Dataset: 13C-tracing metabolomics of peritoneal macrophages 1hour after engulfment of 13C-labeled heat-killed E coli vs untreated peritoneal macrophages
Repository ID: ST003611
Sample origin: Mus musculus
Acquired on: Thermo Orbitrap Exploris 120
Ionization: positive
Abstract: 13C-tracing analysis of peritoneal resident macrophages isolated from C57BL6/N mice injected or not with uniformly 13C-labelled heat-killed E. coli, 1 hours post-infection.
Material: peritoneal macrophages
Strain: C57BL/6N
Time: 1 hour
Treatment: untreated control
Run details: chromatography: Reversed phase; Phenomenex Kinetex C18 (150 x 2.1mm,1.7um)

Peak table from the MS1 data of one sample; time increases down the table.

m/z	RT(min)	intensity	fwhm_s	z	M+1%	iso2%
137.133	2.16	2.1e5	2	-	-	-
87.401	2.16	1.9e5	17	-	-	-
408.332	2.16	1.5e5	2	-	-	-
654.434	2.16	1.4e5	2	-	-	-
454.374	2.16	1.4e5	4	-	-	-
838.632	2.16	8.9e4	12	-	-	-
381.330	2.16	8.9e4	12	-	-	-
341.251	2.16	8.9e4	17	-	-	-
78.281	2.16	8.4e4	11	-	-	-
383.259	2.16	7.3e4	2	-	-	-
397.765	2.16	9.5e5	2	2	43	-
400.243	2.16	7.7e5	2	2	52	-
541.844	2.16	6.8e5	2	2	72	-
539.367	2.16	5.4e5	2	2	75	-
309.326	2.16	5.1e5	2	1	27	-
378.230	2.16	4.7e5	2	2	41	-
624.388	2.16	3.4e5	3	1	35	-
818.607	2.16	2.3e5	14	1	67	-
395.288	2.16	2.1e5	1	-	-	-
797.625	2.16	1.9e5	16	1	75	-
519.157	2.16	1.4e5	5	-	-	-
410.348	2.16	1.4e5	2	-	-	-
800.575	2.16	1.1e5	1	-	-	-
153.127	2.16	8.8e4	2	-	-	-
754.537	2.16	1.1e6	19	-	-	-
544.322	2.16	4.3e5	1	-	-	-
832.586	2.16	4.0e5	19	-	-	-
773.626	2.16	2.8e5	17	-	-	-
415.254	2.16	2.4e5	3	-	-	-
770.606	2.16	2.2e5	16	-	-	-
212.201	2.16	1.6e5	1	-	-	-
415.303	2.16	1.4e5	6	-	-	-
544.824	2.16	1.4e5	1	-	-	-
80.947	2.16	1.4e5	1	-	-	-
371.277	2.16	1.4e5	5	-	-	-
81.497	2.16	1.3e5	1	-	-	-
740.644	2.16	9.8e4	15	-	-	-
528.273	2.16	9.8e4	2	-	-	-
767.578	2.16	9.7e4	15	-	-	-
209.190	2.16	8.5e4	1	-	-	-
